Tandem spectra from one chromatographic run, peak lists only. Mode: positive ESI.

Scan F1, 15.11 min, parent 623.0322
idx | m/z | Height
1 | 623.032 | 100
2 | 540.008 | 68
3 | 393.971 | 38
4 | 477.989 | 35
5 | 475.995 | 29
6 | 558.019 | 26
7 | 455.988 | 25
8 | 331.953 | 24
9 | 413.975 | 19
10 | 351.963 | 19
11 | 415.973 | 17
12 | 289.943 | 15

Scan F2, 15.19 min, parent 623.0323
idx | m/z | Height
1 | 623.031 | 100
2 | 540.007 | 86
3 | 477.989 | 46
4 | 393.970 | 40
5 | 475.993 | 38
6 | 331.955 | 32
7 | 558.017 | 31
8 | 415.975 | 29
9 | 413.978 | 29
10 | 455.988 | 25
11 | 351.962 | 21
12 | 289.944 | 16
13 | 269.938 | 14
14 | 290.925 | 12
15 | 125.991 | 12
16 | 291.939 | 11

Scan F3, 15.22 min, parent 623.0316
idx | m/z | Height
1 | 623.032 | 100
2 | 540.006 | 66
3 | 477.991 | 42
4 | 393.970 | 34
5 | 413.977 | 25
6 | 558.017 | 25
7 | 455.987 | 24
8 | 475.995 | 20
9 | 415.973 | 19
10 | 331.955 | 18
11 | 289.943 | 16
12 | 351.961 | 15
13 | 311.948 | 12
14 | 621.275 | 10
15 | 269.938 | 10
16 | 329.957 | 9
17 | 125.992 | 8

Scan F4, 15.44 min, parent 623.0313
idx | m/z | Height
1 | 623.032 | 100
2 | 540.006 | 74
3 | 393.970 | 43
4 | 477.989 | 41
5 | 475.993 | 32
6 | 413.977 | 28
7 | 455.990 | 28
8 | 331.954 | 25
9 | 558.018 | 22
10 | 351.961 | 21
11 | 415.974 | 18
12 | 289.943 | 18
13 | 125.992 | 16
14 | 269.939 | 14
15 | 541.009 | 13
16 | 287.949 | 11
17 | 329.959 | 11
18 | 457.986 | 10

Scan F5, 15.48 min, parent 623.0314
idx | m/z | Height
1 | 623.032 | 100
2 | 540.007 | 76
3 | 393.971 | 44
4 | 477.990 | 38
5 | 475.994 | 31
6 | 558.016 | 30
7 | 331.954 | 28
8 | 413.978 | 26
9 | 455.988 | 24
10 | 415.973 | 20
11 | 289.944 | 19
12 | 351.960 | 15
13 | 125.992 | 14
14 | 269.937 | 13
15 | 290.927 | 11
16 | 165.033 | 11
17 | 291.939 | 10
18 | 373.966 | 10

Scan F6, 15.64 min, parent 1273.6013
idx | m/z | Height
1 | 637.305 | 100
2 | 1273.601 | 45
3 | 638.309 | 34
4 | 581.243 | 14
5 | 639.312 | 7
6 | 582.247 | 4

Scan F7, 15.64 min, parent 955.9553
idx | m/z | Height
1 | 637.305 | 100
2 | 638.309 | 37
3 | 581.243 | 29
4 | 582.245 | 9
5 | 639.312 | 8

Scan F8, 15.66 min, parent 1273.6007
idx | m/z | Height
1 | 637.306 | 100
2 | 1273.602 | 37
3 | 638.309 | 34
4 | 581.243 | 15
5 | 639.312 | 7
6 | 582.246 | 4

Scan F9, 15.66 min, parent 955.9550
idx | m/z | Height
1 | 637.305 | 100
2 | 638.309 | 36
3 | 581.243 | 32
4 | 582.247 | 10
5 | 639.312 | 7

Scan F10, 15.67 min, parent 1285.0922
idx | m/z | Height
1 | 637.306 | 100
2 | 1273.602 | 45
3 | 659.288 | 44
4 | 638.310 | 34
5 | 1274.606 | 31
6 | 1285.095 | 25
7 | 660.291 | 14
8 | 1275.609 | 11
9 | 581.244 | 10
10 | 639.312 | 9
11 | 966.444 | 9
12 | 966.950 | 8
13 | 967.444 | 6
14 | 654.333 | 4
15 | 661.293 | 4
16 | 582.245 | 3

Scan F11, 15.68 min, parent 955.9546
idx | m/z | Height
1 | 637.306 | 100
2 | 638.310 | 36
3 | 581.243 | 32
4 | 582.246 | 9
5 | 639.313 | 8

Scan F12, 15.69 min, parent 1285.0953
idx | m/z | Height
1 | 637.306 | 100
2 | 659.287 | 42
3 | 1273.603 | 37
4 | 638.309 | 34
5 | 1274.604 | 30
6 | 1285.089 | 23
7 | 660.290 | 16
8 | 1275.606 | 11
9 | 966.947 | 10
10 | 581.239 | 8
11 | 639.312 | 8
12 | 966.443 | 7
13 | 967.445 | 5
14 | 1276.611 | 4
15 | 654.331 | 3
16 | 661.298 | 3

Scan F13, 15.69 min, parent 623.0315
idx | m/z | Height
1 | 623.031 | 100
2 | 540.006 | 60
3 | 393.970 | 32
4 | 477.990 | 30
5 | 621.310 | 30
6 | 475.994 | 26
7 | 331.953 | 23
8 | 558.013 | 23
9 | 455.989 | 19
10 | 415.973 | 19
11 | 351.960 | 14
12 | 413.975 | 12
13 | 125.993 | 12
14 | 269.939 | 12
15 | 541.010 | 11
16 | 433.153 | 11
17 | 289.942 | 10
18 | 329.958 | 10

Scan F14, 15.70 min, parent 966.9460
idx | m/z | Height
1 | 637.305 | 100
2 | 659.287 | 53
3 | 966.946 | 53
4 | 638.308 | 34
5 | 581.242 | 31
6 | 660.290 | 18
7 | 654.333 | 11
8 | 582.248 | 8
9 | 639.313 | 7
10 | 661.295 | 5
11 | 655.337 | 5
12 | 393.090 | 4

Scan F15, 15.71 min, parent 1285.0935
idx | m/z | Height
1 | 637.305 | 100
2 | 659.287 | 44
3 | 638.308 | 36
4 | 1273.603 | 36
5 | 1274.604 | 30
6 | 1285.091 | 28
7 | 660.288 | 16
8 | 1275.608 | 12
9 | 966.947 | 9
10 | 581.245 | 9
11 | 966.443 | 9
12 | 639.312 | 8
13 | 654.334 | 4
14 | 1276.607 | 3
15 | 967.448 | 3

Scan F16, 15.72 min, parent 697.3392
idx | m/z | Height
1 | 637.305 | 100
2 | 581.244 | 43
3 | 638.307 | 35
4 | 393.086 | 31
5 | 525.181 | 21
6 | 337.025 | 19
7 | 582.247 | 14
8 | 659.286 | 9
9 | 147.117 | 8
10 | 639.312 | 6
11 | 526.181 | 6
12 | 239.046 | 5
13 | 394.093 | 4
14 | 665.282 | 4

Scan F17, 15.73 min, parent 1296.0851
idx | m/z | Height
1 | 659.287 | 100
2 | 660.290 | 34
3 | 1296.087 | 31
4 | 977.939 | 19
5 | 637.305 | 17
6 | 977.437 | 17
7 | 1293.597 | 12
8 | 978.440 | 11
9 | 1294.102 | 9
10 | 1293.085 | 9
11 | 661.293 | 8
12 | 638.309 | 7
13 | 975.458 | 7
14 | 974.956 | 4
15 | 978.942 | 4
16 | 975.963 | 4
17 | 1292.577 | 3
18 | 659.790 | 3

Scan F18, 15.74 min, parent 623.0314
idx | m/z | Height
1 | 623.032 | 100
2 | 540.006 | 84
3 | 477.990 | 49
4 | 393.970 | 41
5 | 475.993 | 36
6 | 558.018 | 36
7 | 455.987 | 32
8 | 331.954 | 28
9 | 413.977 | 26
10 | 621.309 | 26
11 | 415.973 | 22
12 | 351.960 | 20
13 | 289.943 | 20
14 | 269.937 | 11
15 | 353.954 | 11
16 | 290.928 | 11
17 | 125.991 | 10
18 | 291.940 | 10

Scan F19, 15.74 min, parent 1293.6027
idx | m/z | Height
1 | 659.287 | 100
2 | 637.306 | 36
3 | 660.291 | 32
4 | 1293.597 | 20
5 | 977.436 | 20
6 | 977.937 | 19
7 | 638.309 | 14
8 | 978.440 | 10
9 | 974.955 | 9
10 | 975.458 | 8
11 | 661.293 | 5
12 | 975.957 | 4
13 | 654.332 | 4
14 | 1291.631 | 3
15 | 639.313 | 3
16 | 1290.625 | 3

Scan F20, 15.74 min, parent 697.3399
idx | m/z | Height
1 | 637.305 | 100
2 | 581.242 | 40
3 | 638.308 | 34
4 | 393.086 | 31
5 | 659.286 | 30
6 | 525.180 | 23
7 | 337.024 | 22
8 | 582.247 | 12
9 | 147.118 | 9
10 | 660.289 | 8
11 | 639.313 | 8
12 | 526.184 | 6
13 | 394.091 | 5

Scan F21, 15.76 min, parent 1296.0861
idx | m/z | Height
1 | 659.287 | 100
2 | 660.291 | 34
3 | 1296.084 | 33
4 | 977.937 | 20
5 | 977.437 | 19
6 | 637.305 | 18
7 | 1293.595 | 16
8 | 978.437 | 12
9 | 1294.100 | 12
10 | 1293.084 | 11
11 | 975.459 | 9
12 | 638.308 | 9
13 | 661.294 | 7
14 | 974.948 | 6
15 | 975.956 | 6
16 | 1292.578 | 5
17 | 978.942 | 4

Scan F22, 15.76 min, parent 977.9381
idx | m/z | Height
1 | 659.287 | 100
2 | 977.937 | 75
3 | 660.291 | 39
4 | 637.305 | 21
5 | 974.940 | 15
6 | 975.451 | 13
7 | 975.956 | 10
8 | 638.310 | 9
9 | 661.293 | 7
10 | 654.329 | 7
11 | 974.424 | 5

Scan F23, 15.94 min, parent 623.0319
idx | m/z | Height
1 | 623.031 | 100
2 | 540.006 | 77
3 | 393.971 | 41
4 | 477.989 | 39
5 | 558.015 | 36
6 | 331.955 | 29
7 | 475.995 | 29
8 | 455.987 | 27
9 | 413.977 | 26
10 | 415.974 | 17
11 | 269.936 | 16
12 | 289.944 | 15
13 | 351.960 | 15
14 | 125.991 | 11
15 | 353.955 | 11
16 | 541.009 | 11
17 | 290.926 | 10
18 | 333.946 | 10

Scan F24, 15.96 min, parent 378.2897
idx | m/z | Height
1 | 378.288 | 100
2 | 112.028 | 67
3 | 267.268 | 33
4 | 341.305 | 27
5 | 245.159 | 22
6 | 131.001 | 21
7 | 95.085 | 21
8 | 121.033 | 18
9 | 342.307 | 17
10 | 323.225 | 15

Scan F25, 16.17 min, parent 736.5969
idx | m/z | Height
1 | 381.297 | 100
2 | 378.289 | 29
3 | 382.301 | 19
4 | 557.443 | 18
5 | 378.791 | 13
6 | 557.944 | 12
7 | 558.444 | 4
8 | 379.293 | 4
9 | 245.158 | 4

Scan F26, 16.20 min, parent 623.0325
idx | m/z | Height
1 | 623.031 | 100
2 | 540.006 | 74
3 | 477.990 | 36
4 | 393.971 | 34
5 | 475.993 | 29
6 | 558.017 | 27
7 | 331.953 | 27
8 | 413.977 | 25
9 | 455.988 | 25
10 | 415.972 | 18
11 | 351.961 | 16
12 | 289.943 | 13
13 | 125.992 | 10
14 | 541.008 | 10
15 | 269.938 | 10
16 | 287.948 | 9
17 | 290.929 | 8
18 | 353.953 | 7

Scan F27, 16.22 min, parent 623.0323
idx | m/z | Height
1 | 623.031 | 100
2 | 540.006 | 80
3 | 477.990 | 42
4 | 393.970 | 42
5 | 475.993 | 31
6 | 558.017 | 31
7 | 413.977 | 27
8 | 455.989 | 25
9 | 331.953 | 23
10 | 415.973 | 19
11 | 289.944 | 18
12 | 351.960 | 16
13 | 269.936 | 15
14 | 125.992 | 14
15 | 290.927 | 13
16 | 291.939 | 13
17 | 457.983 | 11
18 | 541.011 | 11

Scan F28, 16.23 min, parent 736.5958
idx | m/z | Height
1 | 381.297 | 100
2 | 378.289 | 28
3 | 382.301 | 20
4 | 557.443 | 18
5 | 557.944 | 12
6 | 378.792 | 12
7 | 558.446 | 5

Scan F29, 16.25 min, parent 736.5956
idx | m/z | Height
1 | 381.297 | 100
2 | 378.289 | 32
3 | 382.300 | 19
4 | 378.791 | 14
5 | 557.442 | 14
6 | 557.944 | 10
7 | 379.293 | 4
8 | 245.158 | 4
9 | 558.446 | 3

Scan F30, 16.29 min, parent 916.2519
idx | m/z | Height
1 | 378.289 | 100
2 | 557.443 | 85
3 | 378.791 | 52
4 | 557.942 | 51
5 | 558.443 | 22
6 | 379.293 | 17
7 | 737.095 | 6
8 | 380.285 | 6
9 | 558.949 | 6
10 | 379.791 | 5

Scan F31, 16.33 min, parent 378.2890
idx | m/z | Height
1 | 378.291 | 100
2 | 341.306 | 34
3 | 341.236 | 31
4 | 267.268 | 26
5 | 359.247 | 23
6 | 131.002 | 22
7 | 95.086 | 18
8 | 149.013 | 17
9 | 112.028 | 17
10 | 342.308 | 15

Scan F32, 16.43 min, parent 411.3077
idx | m/z | Height
1 | 411.308 | 100
2 | 130.065 | 37
3 | 131.068 | 4

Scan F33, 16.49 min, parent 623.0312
idx | m/z | Height
1 | 623.031 | 100
2 | 540.006 | 93
3 | 393.970 | 56
4 | 477.991 | 43
5 | 475.995 | 40
6 | 455.989 | 36
7 | 558.019 | 35
8 | 331.954 | 35
9 | 413.977 | 28
10 | 351.961 | 23
11 | 289.942 | 22
12 | 415.973 | 21
13 | 290.928 | 16
14 | 291.939 | 15
15 | 269.937 | 14
16 | 457.982 | 14
17 | 373.963 | 12
18 | 274.931 | 11

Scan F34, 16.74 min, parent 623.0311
idx | m/z | Height
1 | 623.032 | 100
2 | 540.005 | 87
3 | 477.990 | 48
4 | 393.970 | 44
5 | 475.995 | 34
6 | 455.988 | 30
7 | 558.018 | 29
8 | 331.953 | 24
9 | 415.972 | 24
10 | 413.975 | 20
11 | 289.943 | 19
12 | 351.961 | 19
13 | 353.958 | 15
14 | 125.991 | 14
15 | 269.936 | 12
16 | 329.957 | 11
17 | 333.948 | 11
18 | 287.947 | 10

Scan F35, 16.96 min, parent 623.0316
idx | m/z | Height
1 | 623.032 | 100
2 | 540.005 | 82
3 | 477.990 | 42
4 | 393.971 | 40
5 | 475.993 | 35
6 | 455.987 | 32
7 | 558.017 | 31
8 | 331.953 | 28
9 | 415.973 | 28
10 | 413.979 | 27
11 | 351.961 | 24
12 | 289.944 | 20
13 | 291.938 | 15
14 | 311.947 | 12
15 | 125.991 | 12
16 | 290.927 | 11
17 | 269.936 | 11
18 | 373.964 | 11

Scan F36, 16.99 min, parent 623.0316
idx | m/z | Height
1 | 623.031 | 100
2 | 540.007 | 91
3 | 477.989 | 47
4 | 393.972 | 45
5 | 455.989 | 34
6 | 475.992 | 30
7 | 558.017 | 29
8 | 413.976 | 26
9 | 331.954 | 25
10 | 415.976 | 23
11 | 351.960 | 20
12 | 289.942 | 18
13 | 541.006 | 13
14 | 290.926 | 13
15 | 353.956 | 13
16 | 291.939 | 11
17 | 125.992 | 11
18 | 457.985 | 11

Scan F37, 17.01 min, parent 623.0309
idx | m/z | Height
1 | 623.032 | 100
2 | 540.007 | 85
3 | 477.989 | 48
4 | 393.970 | 37
5 | 455.986 | 31
6 | 413.978 | 31
7 | 475.995 | 30
8 | 331.953 | 29
9 | 558.018 | 29
10 | 415.972 | 25
11 | 269.937 | 21
12 | 289.944 | 19
13 | 353.955 | 14
14 | 291.939 | 14
15 | 457.984 | 13
16 | 290.928 | 13
17 | 351.960 | 13
18 | 287.948 | 13

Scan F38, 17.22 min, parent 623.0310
idx | m/z | Height
1 | 623.032 | 100
2 | 540.006 | 88
3 | 477.989 | 47
4 | 393.970 | 42
5 | 475.993 | 37
6 | 455.987 | 32
7 | 331.953 | 31
8 | 558.017 | 30
9 | 413.977 | 30
10 | 415.972 | 24
11 | 351.960 | 23
12 | 289.943 | 19
13 | 269.937 | 13
14 | 125.991 | 13
15 | 353.955 | 12
16 | 290.926 | 11
17 | 291.939 | 11
18 | 287.947 | 10

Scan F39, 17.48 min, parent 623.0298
idx | m/z | Height
1 | 623.031 | 100
2 | 540.006 | 72
3 | 477.991 | 37
4 | 393.972 | 35
5 | 558.016 | 30
6 | 475.994 | 29
7 | 455.988 | 26
8 | 413.978 | 25
9 | 331.954 | 22
10 | 415.972 | 20
11 | 351.960 | 18
12 | 289.941 | 15
13 | 269.935 | 14
14 | 291.938 | 12
15 | 290.927 | 11
16 | 329.957 | 10
17 | 395.965 | 9
18 | 125.990 | 9

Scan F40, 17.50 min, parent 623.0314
idx | m/z | Height
1 | 623.032 | 100
2 | 540.005 | 73
3 | 393.970 | 35
4 | 477.987 | 34
5 | 475.992 | 29
6 | 558.018 | 24
7 | 331.952 | 21
8 | 415.973 | 19
9 | 455.985 | 19
10 | 413.976 | 19
11 | 351.959 | 16
12 | 289.943 | 16
13 | 125.991 | 13
14 | 290.930 | 13
15 | 291.939 | 11
16 | 269.936 | 10
17 | 333.949 | 10
18 | 353.954 | 9

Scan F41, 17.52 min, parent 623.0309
idx | m/z | Height
1 | 623.032 | 100
2 | 540.008 | 70
3 | 477.989 | 50
4 | 393.971 | 43
5 | 475.994 | 32
6 | 558.016 | 32
7 | 455.987 | 26
8 | 331.953 | 25
9 | 415.972 | 21
10 | 413.977 | 20
11 | 289.943 | 16
12 | 541.013 | 12
13 | 351.962 | 12
14 | 373.967 | 10
15 | 125.992 | 10
16 | 290.927 | 10
17 | 311.947 | 9
18 | 291.937 | 9

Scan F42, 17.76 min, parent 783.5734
idx | m/z | Height
1 | 393.297 | 100
2 | 413.266 | 50
3 | 394.300 | 23
4 | 414.268 | 14
5 | 301.140 | 7
6 | 195.001 | 3

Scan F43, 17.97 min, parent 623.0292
idx | m/z | Height
1 | 623.031 | 100
2 | 540.005 | 77
3 | 393.970 | 45
4 | 477.990 | 42
5 | 223.050 | 36
6 | 558.017 | 32
7 | 475.994 | 32
8 | 415.971 | 29
9 | 621.311 | 26
10 | 331.952 | 24
11 | 413.976 | 21
12 | 455.988 | 19
13 | 289.943 | 18
14 | 351.959 | 17
15 | 287.947 | 16
16 | 279.116 | 16
17 | 312.326 | 15
18 | 565.249 | 12

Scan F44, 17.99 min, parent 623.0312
idx | m/z | Height
1 | 623.031 | 100
2 | 540.005 | 71
3 | 223.051 | 64
4 | 621.310 | 48
5 | 477.988 | 35
6 | 279.115 | 33
7 | 475.994 | 32
8 | 393.970 | 31
9 | 455.986 | 24
10 | 331.955 | 22
11 | 413.978 | 21
12 | 351.958 | 21
13 | 289.943 | 21
14 | 558.016 | 20
15 | 415.972 | 20
16 | 565.246 | 18
17 | 125.991 | 14
18 | 241.061 | 11

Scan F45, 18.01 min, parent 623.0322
idx | m/z | Height
1 | 623.031 | 100
2 | 540.007 | 85
3 | 223.052 | 80
4 | 621.309 | 57
5 | 477.989 | 52
6 | 393.971 | 49
7 | 279.113 | 36
8 | 558.018 | 33
9 | 455.987 | 33
10 | 475.995 | 32
11 | 413.976 | 27
12 | 331.953 | 26
13 | 415.974 | 22
14 | 351.958 | 21
15 | 565.248 | 21
16 | 289.944 | 20
17 | 269.937 | 17
18 | 271.206 | 16

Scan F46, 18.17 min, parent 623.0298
idx | m/z | Height
1 | 623.032 | 100
2 | 540.006 | 76
3 | 393.971 | 42
4 | 477.988 | 36
5 | 331.952 | 29
6 | 558.015 | 28
7 | 455.986 | 24
8 | 475.992 | 24
9 | 413.977 | 23
10 | 415.971 | 16
11 | 351.961 | 14
12 | 269.937 | 13
13 | 289.943 | 12
14 | 290.928 | 11
15 | 395.965 | 10
16 | 287.948 | 10
17 | 291.938 | 8

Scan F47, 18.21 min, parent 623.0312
idx | m/z | Height
1 | 623.032 | 100
2 | 540.006 | 82
3 | 475.993 | 38
4 | 477.990 | 37
5 | 393.971 | 36
6 | 558.018 | 27
7 | 455.988 | 24
8 | 413.976 | 23
9 | 331.953 | 21
10 | 415.972 | 20
11 | 289.945 | 20
12 | 351.958 | 18
13 | 333.950 | 17
14 | 125.992 | 11
15 | 309.952 | 11
16 | 329.957 | 11

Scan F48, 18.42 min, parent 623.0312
idx | m/z | Height
1 | 540.005 | 100
2 | 623.034 | 84
3 | 477.991 | 55
4 | 393.970 | 50
5 | 331.954 | 41
6 | 413.977 | 38
7 | 558.017 | 36
8 | 475.994 | 36
9 | 455.988 | 33
10 | 415.972 | 28
11 | 351.961 | 24
12 | 119.085 | 19
13 | 269.937 | 18
14 | 289.943 | 16
15 | 125.991 | 15
16 | 291.939 | 13
17 | 290.927 | 13
18 | 395.968 | 13

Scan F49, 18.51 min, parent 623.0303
idx | m/z | Height
1 | 623.031 | 100
2 | 540.005 | 76
3 | 393.972 | 39
4 | 477.989 | 38
5 | 475.994 | 36
6 | 331.953 | 32
7 | 413.977 | 30
8 | 455.988 | 26
9 | 558.017 | 24
10 | 415.973 | 19
11 | 351.959 | 17
12 | 289.944 | 17
13 | 125.991 | 15
14 | 269.938 | 12
15 | 329.956 | 12
16 | 119.086 | 11
17 | 333.951 | 11
18 | 349.964 | 10

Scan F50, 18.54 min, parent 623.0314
idx | m/z | Height
1 | 623.032 | 100
2 | 540.007 | 81
3 | 393.972 | 40
4 | 477.990 | 37
5 | 558.016 | 34
6 | 455.989 | 29
7 | 475.994 | 27
8 | 415.973 | 24
9 | 413.977 | 23
10 | 331.954 | 23
11 | 351.961 | 20
12 | 541.014 | 14
13 | 289.945 | 14
14 | 353.954 | 13
15 | 125.991 | 12
16 | 329.959 | 10
17 | 333.948 | 10
18 | 291.939 | 9

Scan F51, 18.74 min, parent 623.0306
idx | m/z | Height
1 | 623.031 | 100
2 | 540.005 | 78
3 | 477.990 | 39
4 | 393.970 | 38
5 | 475.993 | 36
6 | 455.987 | 25
7 | 558.016 | 24
8 | 331.953 | 21
9 | 351.959 | 17
10 | 415.973 | 16
11 | 413.975 | 15
12 | 289.941 | 15
13 | 269.936 | 12
14 | 541.011 | 11
15 | 125.990 | 11
16 | 457.981 | 8

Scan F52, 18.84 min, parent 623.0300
idx | m/z | Height
1 | 623.032 | 100
2 | 540.006 | 69
3 | 105.069 | 60
4 | 393.971 | 38
5 | 475.993 | 30
6 | 477.990 | 29
7 | 413.977 | 24
8 | 558.017 | 24
9 | 331.953 | 24
10 | 415.973 | 22
11 | 455.989 | 22
12 | 351.961 | 20
13 | 289.944 | 13
14 | 353.955 | 13
15 | 291.938 | 12
16 | 333.951 | 11
17 | 541.010 | 10
18 | 125.990 | 10

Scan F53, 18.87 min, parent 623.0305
idx | m/z | Height
1 | 105.070 | 100
2 | 623.030 | 95
3 | 540.005 | 74
4 | 393.972 | 35
5 | 477.990 | 34
6 | 475.995 | 27
7 | 331.954 | 25
8 | 558.017 | 23
9 | 455.986 | 23
10 | 415.973 | 19
11 | 413.977 | 19
12 | 351.959 | 14
13 | 289.944 | 14
14 | 287.947 | 12
15 | 290.929 | 9
16 | 457.984 | 9
17 | 329.959 | 9
18 | 125.992 | 8

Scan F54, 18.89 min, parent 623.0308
idx | m/z | Height
1 | 623.033 | 100
2 | 540.005 | 71
3 | 105.070 | 42
4 | 393.970 | 36
5 | 477.988 | 30
6 | 475.993 | 29
7 | 558.017 | 28
8 | 331.952 | 22
9 | 413.977 | 22
10 | 455.986 | 21
11 | 415.974 | 18
12 | 351.963 | 16
13 | 269.936 | 13
14 | 289.945 | 12
15 | 125.991 | 10
16 | 311.948 | 9

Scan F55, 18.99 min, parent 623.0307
idx | m/z | Height
1 | 623.032 | 100
2 | 540.007 | 79
3 | 477.989 | 41
4 | 393.970 | 40
5 | 331.952 | 31
6 | 558.018 | 30
7 | 413.976 | 25
8 | 475.993 | 25
9 | 455.990 | 21
10 | 289.943 | 19
11 | 415.973 | 18
12 | 351.959 | 17
13 | 269.938 | 14
14 | 125.992 | 12
15 | 457.987 | 10
16 | 291.938 | 10
17 | 290.926 | 9

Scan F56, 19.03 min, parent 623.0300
idx | m/z | Height
1 | 623.030 | 100
2 | 540.006 | 79
3 | 477.991 | 42
4 | 393.971 | 40
5 | 331.954 | 31
6 | 455.989 | 31
7 | 475.994 | 26
8 | 558.017 | 25
9 | 413.978 | 25
10 | 415.973 | 24
11 | 351.960 | 19
12 | 289.943 | 19
13 | 269.937 | 15
14 | 353.956 | 13
15 | 291.940 | 13
16 | 125.991 | 12
17 | 333.948 | 11
18 | 373.966 | 11

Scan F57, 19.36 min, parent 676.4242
idx | m/z | Height
1 | 675.423 | 100
2 | 676.427 | 44

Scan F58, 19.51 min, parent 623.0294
idx | m/z | Height
1 | 623.032 | 100
2 | 540.006 | 72
3 | 477.990 | 51
4 | 393.971 | 41
5 | 475.994 | 39
6 | 413.976 | 32
7 | 558.017 | 31
8 | 331.953 | 30
9 | 455.987 | 27
10 | 415.974 | 22
11 | 351.961 | 22
12 | 290.927 | 16
13 | 269.937 | 15
14 | 289.942 | 15
15 | 457.983 | 14
16 | 541.010 | 13
17 | 291.938 | 12
18 | 287.946 | 11

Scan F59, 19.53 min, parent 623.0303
idx | m/z | Height
1 | 623.031 | 100
2 | 540.006 | 82
3 | 393.970 | 54
4 | 477.991 | 47
5 | 331.953 | 30
6 | 558.016 | 30
7 | 475.993 | 29
8 | 413.975 | 29
9 | 455.988 | 27
10 | 415.971 | 24
11 | 351.960 | 21
12 | 289.944 | 18
13 | 290.927 | 16
14 | 125.991 | 15
15 | 353.956 | 13
16 | 291.940 | 13
17 | 269.936 | 12
18 | 245.936 | 12

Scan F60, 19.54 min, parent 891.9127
idx | m/z | Height
1 | 891.914 | 100
2 | 889.939 | 46
3 | 889.437 | 40
4 | 888.939 | 27
5 | 89.059 | 24
6 | 133.085 | 16
7 | 119.052 | 10
8 | 177.111 | 6
9 | 163.078 | 5

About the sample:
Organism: Burkholderia cenocepacia
Instrument: impact II
Extract: ethyl acetate
Method: positive mode, impact II
Medium: M9 minimal medium
Strain: J2315
Project: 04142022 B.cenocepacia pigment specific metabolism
